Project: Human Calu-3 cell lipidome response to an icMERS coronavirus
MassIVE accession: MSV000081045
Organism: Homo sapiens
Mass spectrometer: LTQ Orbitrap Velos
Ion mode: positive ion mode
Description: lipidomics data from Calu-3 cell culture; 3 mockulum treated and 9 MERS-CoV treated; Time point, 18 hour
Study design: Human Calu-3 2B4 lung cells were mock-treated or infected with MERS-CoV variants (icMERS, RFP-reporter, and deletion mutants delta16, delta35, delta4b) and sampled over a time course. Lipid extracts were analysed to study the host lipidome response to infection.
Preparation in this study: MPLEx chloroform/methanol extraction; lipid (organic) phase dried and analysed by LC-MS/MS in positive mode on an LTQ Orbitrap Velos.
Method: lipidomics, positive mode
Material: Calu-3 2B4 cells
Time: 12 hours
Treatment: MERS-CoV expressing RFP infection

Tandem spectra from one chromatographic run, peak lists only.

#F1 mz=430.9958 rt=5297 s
| mass/charge | RelativeIntensity |
| :--- | :--- |
| 365.1225 | 0.04 |
| 343.0157 | 0.05 |
| 312.2968 | 0.12 |
| 311.2944 | 0.45 |
| 277.3170 | 0.03 |
| 210.9501 | 0.06 |
| 208.9525 | 0.19 |
| 203.2555 | 0.03 |
| 104.9921 | 0.22 |
| 98.9838 | 1.00 |

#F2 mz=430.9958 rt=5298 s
| mass/charge | RelativeIntensity |
| :--- | :--- |
| 414.3360 | 0.26 |
| 413.3806 | 1.00 |
| 412.3997 | 0.24 |
| 395.3289 | 0.12 |
| 387.1781 | 0.11 |
| 373.1732 | 0.25 |
| 371.1359 | 0.41 |
| 370.4290 | 0.12 |
| 368.3996 | 0.10 |
| 349.1004 | 0.33 |
| 346.1549 | 0.23 |
| 343.2063 | 0.22 |
| 335.1190 | 0.10 |
| 320.9002 | 0.87 |
| 318.9388 | 0.35 |
| 297.2055 | 0.09 |
| 287.1752 | 0.13 |
| 259.1599 | 0.10 |
| 237.0924 | 0.12 |
| 210.9152 | 0.14 |
| 207.1777 | 0.09 |
| 105.0020 | 0.11 |

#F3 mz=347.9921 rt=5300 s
| mass/charge | RelativeIntensity |
| :--- | :--- |
| 331.2746 | 0.36 |
| 330.3411 | 1.00 |
| 329.4031 | 0.10 |
| 317.8185 | 0.10 |
| 316.0889 | 0.12 |
| 313.3397 | 0.07 |
| 306.2278 | 0.22 |
| 304.2050 | 0.12 |
| 302.2758 | 0.19 |
| 301.3551 | 0.08 |
| 297.7511 | 0.14 |
| 290.1269 | 0.15 |
| 288.0549 | 0.22 |
| 264.0516 | 0.19 |
| 263.0625 | 0.06 |
| 244.0088 | 0.07 |
| 228.1707 | 0.07 |
| 212.1520 | 0.08 |
| 204.9922 | 0.15 |
| 178.0812 | 0.08 |
| 175.0273 | 0.06 |
| 164.1655 | 0.10 |

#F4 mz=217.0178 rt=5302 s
| mass/charge | RelativeIntensity |
| :--- | :--- |
| 203.1572 | 0.08 |
| 200.1501 | 0.10 |
| 199.2474 | 0.99 |
| 198.2182 | 0.08 |
| 189.0981 | 0.09 |
| 184.2082 | 0.03 |
| 174.9484 | 0.23 |
| 173.0299 | 0.91 |
| 159.0676 | 0.10 |
| 157.8723 | 0.07 |
| 157.0402 | 1.00 |
| 155.1052 | 0.39 |
| 134.9688 | 0.16 |
| 129.1285 | 0.20 |
| 118.8408 | 0.03 |
| 99.0698 | 0.08 |

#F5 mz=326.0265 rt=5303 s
| mass/charge | RelativeIntensity |
| :--- | :--- |
| 309.1577 | 0.26 |
| 308.2484 | 1.00 |
| 291.2299 | 0.15 |
| 290.2729 | 0.07 |
| 284.7909 | 0.08 |
| 284.1241 | 0.29 |
| 282.3164 | 0.10 |
| 268.2195 | 0.08 |
| 267.1916 | 0.40 |
| 266.0031 | 0.97 |
| 252.2172 | 0.09 |
| 244.0790 | 0.11 |
| 241.1672 | 0.06 |
| 238.1914 | 0.14 |
| 228.2831 | 0.05 |
| 220.2166 | 0.06 |
| 200.0490 | 0.06 |
| 183.1274 | 0.08 |
| 180.9646 | 0.05 |
| 177.0069 | 0.09 |
| 169.0982 | 0.06 |
| 109.0713 | 0.08 |

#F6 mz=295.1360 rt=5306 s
| mass/charge | RelativeIntensity |
| :--- | :--- |
| 290.8360 | 0.33 |
| 279.0030 | 0.40 |
| 277.2003 | 0.92 |
| 262.9804 | 0.34 |
| 207.1000 | 1.00 |
| 180.9151 | 0.42 |
| 179.0264 | 0.50 |
| 178.9729 | 0.82 |
| 157.8779 | 0.36 |
| 149.1327 | 0.61 |
| 147.1835 | 0.35 |
| 137.0952 | 0.45 |
| 135.0443 | 0.34 |
| 109.1004 | 0.68 |
| 102.0773 | 0.39 |

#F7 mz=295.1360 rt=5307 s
| mass/charge | RelativeIntensity |
| :--- | :--- |
| 278.3294 | 0.13 |
| 277.3251 | 1.00 |
| 269.7883 | 0.03 |
| 267.2468 | 0.06 |
| 259.2526 | 0.13 |
| 253.2418 | 0.10 |
| 249.2211 | 0.20 |
| 237.1769 | 0.20 |
| 236.0944 | 0.04 |
| 235.1427 | 0.39 |
| 232.2500 | 0.05 |
| 221.1881 | 0.04 |
| 207.1245 | 0.11 |
| 193.1862 | 0.12 |
| 179.1944 | 0.16 |
| 177.1814 | 0.04 |
| 165.2056 | 0.04 |
| 163.0773 | 0.03 |
| 159.0861 | 0.06 |
| 137.1743 | 0.07 |
| 123.1647 | 0.05 |
| 99.0356 | 0.04 |

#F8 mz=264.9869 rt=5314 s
| mass/charge | RelativeIntensity |
| :--- | :--- |
| 264.9869 | 0.82 |
| 251.9824 | 0.01 |
| 247.9707 | 0.02 |
| 247.2420 | 0.11 |
| 247.1685 | 0.01 |
| 241.9896 | 0.02 |
| 224.9789 | 0.25 |
| 223.9781 | 0.81 |
| 222.9768 | 1.00 |
| 221.9926 | 0.08 |
| 205.9745 | 0.01 |
| 151.1482 | 0.02 |
| 149.1322 | 0.03 |
| 137.1327 | 0.02 |
| 135.1167 | 0.03 |
| 123.1170 | 0.01 |
| 121.1009 | 0.02 |
| 111.1169 | 0.03 |
| 111.0800 | 0.02 |
| 109.1011 | 0.03 |
| 97.1011 | 0.03 |
| 95.0853 | 0.03 |

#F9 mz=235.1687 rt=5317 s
| mass/charge | RelativeIntensity |
| :--- | :--- |
| 218.1472 | 0.06 |
| 217.2403 | 0.31 |
| 207.2468 | 0.06 |
| 204.2015 | 0.02 |
| 199.1960 | 0.08 |
| 194.0740 | 0.11 |
| 192.9945 | 1.00 |
| 191.0337 | 0.01 |
| 189.1072 | 0.04 |
| 179.0291 | 0.08 |
| 177.1456 | 0.05 |
| 176.0298 | 0.01 |
| 175.2049 | 0.06 |
| 173.1832 | 0.05 |
| 157.2018 | 0.04 |
| 138.0554 | 0.06 |
| 136.9609 | 0.01 |
| 132.8956 | 0.01 |
| 123.0947 | 0.04 |
| 121.0497 | 0.02 |
| 62.9168 | 0.02 |

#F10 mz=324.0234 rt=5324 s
| mass/charge | RelativeIntensity |
| :--- | :--- |
| 318.1084 | 0.01 |
| 306.1698 | 0.01 |
| 305.2600 | 0.02 |
| 295.8193 | 0.01 |
| 278.1447 | 0.01 |
| 265.9888 | 0.04 |
| 264.9870 | 1.00 |
| 264.0031 | 0.40 |
| 240.9915 | 0.01 |
| 239.0000 | 0.04 |
| 223.9779 | 0.03 |
| 222.9767 | 0.52 |
| 205.9743 | 0.02 |
| 170.0879 | 0.01 |
| 119.0163 | 0.01 |

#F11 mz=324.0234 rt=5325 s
| mass/charge | RelativeIntensity |
| :--- | :--- |
| 307.1809 | 0.22 |
| 306.2540 | 1.00 |
| 305.1909 | 0.27 |
| 294.0376 | 0.08 |
| 289.3123 | 0.12 |
| 288.2259 | 0.11 |
| 280.0924 | 0.07 |
| 277.3098 | 0.05 |
| 266.1146 | 0.13 |
| 265.0576 | 0.18 |
| 264.1646 | 0.67 |
| 263.1106 | 0.07 |
| 236.1502 | 0.05 |
| 218.2013 | 0.07 |
| 209.0563 | 0.06 |
| 202.1097 | 0.06 |
| 180.9842 | 0.05 |
| 179.9109 | 0.07 |
| 179.2221 | 0.11 |
| 177.1335 | 0.05 |
| 175.1733 | 0.07 |
| 125.1144 | 0.05 |

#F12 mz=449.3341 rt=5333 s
| mass/charge | RelativeIntensity |
| :--- | :--- |
| 407.1801 | 0.46 |
| 255.2287 | 0.51 |
| 228.7684 | 0.45 |
| 225.2410 | 0.47 |
| 150.0259 | 1.00 |
| 140.8723 | 0.48 |
| 117.8652 | 0.39 |

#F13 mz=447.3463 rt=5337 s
| mass/charge | RelativeIntensity |
| :--- | :--- |
| 431.1638 | 0.03 |
| 430.3234 | 0.01 |
| 429.3596 | 0.05 |
| 389.2850 | 0.01 |
| 387.2237 | 0.02 |
| 307.1804 | 0.35 |
| 289.0747 | 1.00 |
| 286.7253 | 0.01 |
| 166.9709 | 0.02 |
| 148.9064 | 0.06 |
| 141.0298 | 0.83 |
| 98.9963 | 0.19 |
| 85.0307 | 0.23 |
| 83.0903 | 0.02 |

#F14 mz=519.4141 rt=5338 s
| mass/charge | RelativeIntensity |
| :--- | :--- |
| 502.4348 | 0.20 |
| 501.5240 | 1.00 |
| 487.7124 | 0.06 |
| 475.3910 | 0.08 |
| 473.4567 | 0.08 |
| 462.3527 | 0.07 |
| 460.8194 | 0.11 |
| 459.3909 | 0.23 |
| 456.2852 | 0.05 |
| 445.4656 | 0.07 |
| 437.3899 | 0.09 |
| 435.2827 | 0.07 |
| 434.1794 | 0.09 |
| 431.3960 | 0.13 |
| 403.4594 | 0.07 |
| 401.2142 | 0.09 |
| 313.1566 | 0.08 |
| 297.1935 | 0.05 |
| 269.2433 | 0.06 |
| 259.2815 | 0.08 |
| 255.2161 | 0.10 |
| 195.0471 | 0.05 |

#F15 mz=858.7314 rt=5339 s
| mass/charge | RelativeIntensity |
| :--- | :--- |
| 841.8533 | 0.12 |
| 840.9593 | 0.22 |
| 839.9623 | 0.07 |
| 822.9156 | 0.12 |
| 815.6158 | 0.05 |
| 799.3943 | 0.17 |
| 773.8841 | 0.08 |
| 744.9300 | 0.05 |
| 741.0667 | 0.08 |
| 730.6116 | 0.08 |
| 719.7888 | 0.04 |
| 692.1279 | 0.04 |
| 677.8329 | 0.08 |
| 609.5480 | 0.04 |
| 602.6111 | 0.07 |
| 601.6411 | 0.05 |
| 600.8169 | 0.04 |
| 575.2669 | 0.04 |
| 573.5272 | 0.05 |
| 504.5395 | 0.04 |
| 409.3609 | 0.03 |
| 184.0338 | 1.00 |

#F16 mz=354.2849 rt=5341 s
| mass/charge | RelativeIntensity |
| :--- | :--- |
| 338.3449 | 0.02 |
| 337.3160 | 0.49 |
| 336.2560 | 0.26 |
| 319.0639 | 0.03 |
| 299.2119 | 0.01 |
| 296.1062 | 0.02 |
| 295.1317 | 0.07 |
| 294.2369 | 0.02 |
| 284.9156 | 0.02 |
| 272.0667 | 0.04 |
| 270.0347 | 0.03 |
| 266.9786 | 0.04 |
| 251.1828 | 0.01 |
| 236.1268 | 0.01 |
| 222.1483 | 0.02 |
| 211.0755 | 0.03 |
| 174.9998 | 0.73 |
| 164.1286 | 0.03 |
| 152.1129 | 0.02 |
| 135.0212 | 0.01 |
| 119.0798 | 0.02 |
| 102.9757 | 1.00 |

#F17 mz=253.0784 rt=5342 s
| mass/charge | RelativeIntensity |
| :--- | :--- |
| 236.1753 | 0.08 |
| 235.2150 | 0.63 |
| 225.1577 | 0.04 |
| 217.2018 | 0.13 |
| 210.9833 | 1.00 |
| 207.1743 | 0.07 |
| 197.1115 | 0.08 |
| 196.1672 | 0.11 |
| 195.0452 | 0.13 |
| 192.9394 | 0.82 |
| 179.0994 | 0.02 |
| 176.9009 | 0.04 |
| 175.0106 | 0.02 |
| 171.0656 | 0.02 |
| 168.9943 | 0.14 |
| 150.9681 | 0.07 |
| 137.9891 | 0.04 |
| 135.0780 | 0.02 |
| 124.9491 | 0.02 |
| 123.0443 | 0.02 |
| 111.0806 | 0.02 |
| 109.1139 | 0.04 |

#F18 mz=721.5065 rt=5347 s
| mass/charge | RelativeIntensity |
| :--- | :--- |
| 704.8102 | 0.29 |
| 703.7350 | 1.00 |
| 702.9988 | 0.53 |
| 685.7129 | 0.24 |
| 663.6997 | 0.27 |
| 662.9758 | 0.14 |
| 661.6135 | 0.55 |
| 658.7084 | 0.26 |
| 639.4568 | 0.17 |
| 636.5372 | 0.32 |
| 633.6802 | 0.13 |
| 597.7639 | 0.14 |
| 591.6039 | 0.18 |
| 497.4572 | 0.14 |
| 464.0847 | 0.15 |
| 455.3529 | 0.21 |
| 450.4929 | 0.13 |
| 383.2325 | 0.14 |
| 293.1918 | 0.19 |
| 269.3055 | 0.20 |
| 186.1654 | 0.18 |
| 184.0184 | 0.27 |

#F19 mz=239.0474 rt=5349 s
| mass/charge | RelativeIntensity |
| :--- | :--- |
| 222.1859 | 0.07 |
| 221.2013 | 0.07 |
| 197.0408 | 0.98 |
| 196.1689 | 0.06 |
| 196.0394 | 0.55 |
| 195.0360 | 0.14 |
| 182.1538 | 0.18 |
| 180.9950 | 0.42 |
| 180.0109 | 0.05 |
| 179.0269 | 1.00 |
| 171.0895 | 0.02 |
| 164.1442 | 0.04 |
| 162.0005 | 0.25 |
| 156.0104 | 0.04 |
| 138.9845 | 0.05 |
| 138.0004 | 0.58 |
| 134.9783 | 0.02 |
| 124.1119 | 0.03 |
| 117.9710 | 0.13 |
| 116.9678 | 0.40 |
| 94.1286 | 0.01 |

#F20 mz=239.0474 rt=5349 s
| mass/charge | RelativeIntensity |
| :--- | :--- |
| 221.1843 | 0.65 |
| 220.2559 | 0.04 |
| 207.0880 | 0.03 |
| 203.2000 | 0.10 |
| 196.9799 | 0.52 |
| 196.1875 | 0.33 |
| 182.1996 | 0.13 |
| 181.1389 | 0.04 |
| 180.1073 | 0.04 |
| 179.0250 | 1.00 |
| 175.1710 | 0.03 |
| 170.0875 | 0.02 |
| 155.1543 | 0.04 |
| 151.1488 | 0.05 |
| 142.0756 | 0.02 |
| 138.0618 | 0.09 |
| 137.0153 | 0.02 |
| 132.9305 | 0.22 |
| 127.0176 | 0.02 |
| 124.1624 | 0.02 |
| 123.0296 | 0.04 |
| 109.1381 | 0.02 |

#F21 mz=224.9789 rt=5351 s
| mass/charge | RelativeIntensity |
| :--- | :--- |
| 208.1516 | 0.35 |
| 207.0994 | 1.00 |
| 197.1718 | 0.07 |
| 193.2326 | 0.03 |
| 189.1896 | 0.12 |
| 183.9696 | 0.04 |
| 183.2288 | 0.24 |
| 181.1770 | 0.04 |
| 179.1208 | 0.20 |
| 168.1596 | 0.08 |
| 167.1222 | 0.08 |
| 165.1154 | 0.14 |
| 161.1228 | 0.09 |
| 151.1527 | 0.11 |
| 147.1240 | 0.03 |
| 136.0091 | 0.03 |
| 125.0875 | 0.05 |
| 124.0319 | 0.03 |
| 123.0445 | 0.15 |
| 121.1151 | 0.06 |
| 113.1365 | 0.09 |
| 110.9632 | 0.05 |

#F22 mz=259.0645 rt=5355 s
| mass/charge | RelativeIntensity |
| :--- | :--- |
| 242.1025 | 0.26 |
| 241.2517 | 0.72 |
| 224.1252 | 0.02 |
| 217.0589 | 1.00 |
| 215.2227 | 0.04 |
| 211.1317 | 0.12 |
| 203.1216 | 0.07 |
| 200.2206 | 0.18 |
| 199.1238 | 0.25 |
| 198.0750 | 0.19 |
| 190.0401 | 0.02 |
| 185.1622 | 0.21 |
| 177.1172 | 0.05 |
| 175.1787 | 0.08 |
| 173.9039 | 0.02 |
| 161.0663 | 0.03 |
| 158.9947 | 0.04 |
| 157.0000 | 0.17 |
| 145.1910 | 0.03 |
| 139.1151 | 0.05 |
| 97.0204 | 0.03 |
| 61.9645 | 0.04 |

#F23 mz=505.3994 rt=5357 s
| mass/charge | RelativeIntensity |
| :--- | :--- |
| 497.5806 | 0.10 |
| 496.8297 | 0.09 |
| 488.3542 | 0.25 |
| 487.4468 | 1.00 |
| 483.5705 | 0.04 |
| 470.5215 | 0.04 |
| 469.4320 | 0.07 |
| 459.7059 | 0.07 |
| 447.5033 | 0.06 |
| 446.2252 | 0.06 |
| 445.3547 | 0.16 |
| 443.9816 | 0.05 |
| 423.1200 | 0.06 |
| 420.0490 | 0.07 |
| 417.4954 | 0.07 |
| 411.4489 | 0.05 |
| 403.4651 | 0.05 |
| 399.3352 | 0.04 |
| 355.2242 | 0.04 |
| 335.3430 | 0.05 |
| 307.3372 | 0.04 |
| 227.0008 | 0.04 |

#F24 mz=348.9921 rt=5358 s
| mass/charge | RelativeIntensity |
| :--- | :--- |
| 332.2871 | 0.09 |
| 331.2241 | 1.00 |
| 330.2199 | 0.13 |
| 321.1293 | 0.07 |
| 313.3439 | 0.15 |
| 305.2109 | 0.11 |
| 292.2633 | 0.09 |
| 291.2293 | 0.15 |
| 289.1143 | 0.37 |
| 279.3399 | 0.17 |
| 278.3165 | 0.12 |
| 277.1100 | 0.09 |
| 267.0847 | 0.25 |
| 251.1073 | 0.12 |
| 249.1550 | 0.09 |
| 241.1645 | 0.07 |
| 235.1703 | 0.10 |
| 195.1145 | 0.26 |
| 179.1285 | 0.07 |
| 153.1303 | 0.09 |
| 137.1758 | 0.06 |
| 99.1261 | 0.06 |

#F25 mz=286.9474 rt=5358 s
| mass/charge | RelativeIntensity |
| :--- | :--- |
| 269.1322 | 0.03 |
| 262.2670 | 0.03 |
| 210.1958 | 0.04 |
| 205.0458 | 0.09 |
| 177.0675 | 0.34 |
| 155.0690 | 0.05 |
| 142.8238 | 0.03 |
| 106.0994 | 0.03 |
| 104.9920 | 1.00 |
| 97.0061 | 0.02 |
| 95.9907 | 0.03 |

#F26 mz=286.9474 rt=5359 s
| mass/charge | RelativeIntensity |
| :--- | :--- |
| 269.8578 | 0.10 |
| 269.2356 | 0.60 |
| 259.1178 | 0.13 |
| 251.1709 | 0.06 |
| 245.2682 | 0.26 |
| 244.2170 | 0.11 |
| 243.1117 | 0.14 |
| 241.2271 | 0.18 |
| 228.8801 | 0.24 |
| 227.1356 | 0.29 |
| 226.0400 | 0.13 |
| 215.9822 | 0.06 |
| 213.0347 | 0.14 |
| 206.9818 | 0.10 |
| 205.0253 | 0.23 |
| 177.1096 | 0.21 |
| 171.1864 | 0.08 |
| 169.8307 | 0.14 |
| 155.0715 | 0.24 |
| 153.0040 | 0.10 |
| 149.0994 | 0.17 |
| 104.9434 | 1.00 |

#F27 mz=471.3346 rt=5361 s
| mass/charge | RelativeIntensity |
| :--- | :--- |
| 454.4403 | 0.21 |
| 453.4260 | 1.00 |
| 413.3229 | 0.52 |
| 412.2932 | 0.12 |
| 411.3546 | 0.91 |
| 409.4291 | 0.12 |
| 397.4603 | 0.13 |
| 389.2823 | 0.28 |
| 387.2056 | 0.25 |
| 386.3016 | 0.21 |
| 383.2820 | 0.21 |
| 358.4006 | 0.13 |
| 341.3259 | 0.18 |
| 331.1838 | 0.12 |
| 330.4060 | 0.22 |
| 329.2514 | 0.52 |
| 325.2828 | 0.16 |
| 287.1500 | 0.14 |
| 271.2818 | 0.24 |
| 261.2502 | 0.11 |
| 253.1448 | 0.11 |
| 195.1619 | 0.12 |

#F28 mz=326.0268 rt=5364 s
| mass/charge | RelativeIntensity |
| :--- | :--- |
| 309.2004 | 0.23 |
| 308.2268 | 0.97 |
| 307.3553 | 0.06 |
| 290.1953 | 0.12 |
| 284.3442 | 0.12 |
| 280.2300 | 0.11 |
| 269.0667 | 0.08 |
| 268.0912 | 0.14 |
| 267.0359 | 0.56 |
| 265.9961 | 1.00 |
| 252.1745 | 0.13 |
| 247.2455 | 0.05 |
| 244.9778 | 0.07 |
| 244.0964 | 0.07 |
| 241.0316 | 0.09 |
| 238.1550 | 0.09 |
| 219.1598 | 0.08 |
| 212.1742 | 0.06 |
| 202.9842 | 0.07 |
| 197.1781 | 0.07 |
| 193.1382 | 0.12 |
| 100.0241 | 0.07 |

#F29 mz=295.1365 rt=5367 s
| mass/charge | RelativeIntensity |
| :--- | :--- |
| 277.2075 | 0.39 |
| 237.1120 | 0.39 |
| 215.1771 | 0.34 |
| 207.0994 | 1.00 |
| 180.9162 | 0.56 |
| 178.9741 | 0.52 |
| 161.9992 | 0.41 |
| 137.9997 | 0.65 |
| 137.1071 | 0.31 |
| 123.0808 | 0.52 |
| 121.1007 | 0.31 |
| 95.0845 | 0.42 |

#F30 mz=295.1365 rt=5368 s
| mass/charge | RelativeIntensity |
| :--- | :--- |
| 278.2619 | 0.06 |
| 277.1597 | 1.00 |
| 267.1811 | 0.04 |
| 259.0918 | 0.10 |
| 253.1316 | 0.18 |
| 249.2688 | 0.10 |
| 245.1585 | 0.07 |
| 239.2412 | 0.10 |
| 237.9794 | 0.05 |
| 237.1011 | 0.06 |
| 236.1057 | 0.15 |
| 235.1692 | 0.21 |
| 219.0595 | 0.05 |
| 217.0927 | 0.04 |
| 195.0893 | 0.05 |
| 181.1511 | 0.07 |
| 178.8165 | 0.11 |
| 177.0875 | 0.09 |
| 151.0946 | 0.07 |
| 137.0736 | 0.09 |
| 124.8924 | 0.06 |
| 123.0272 | 0.09 |
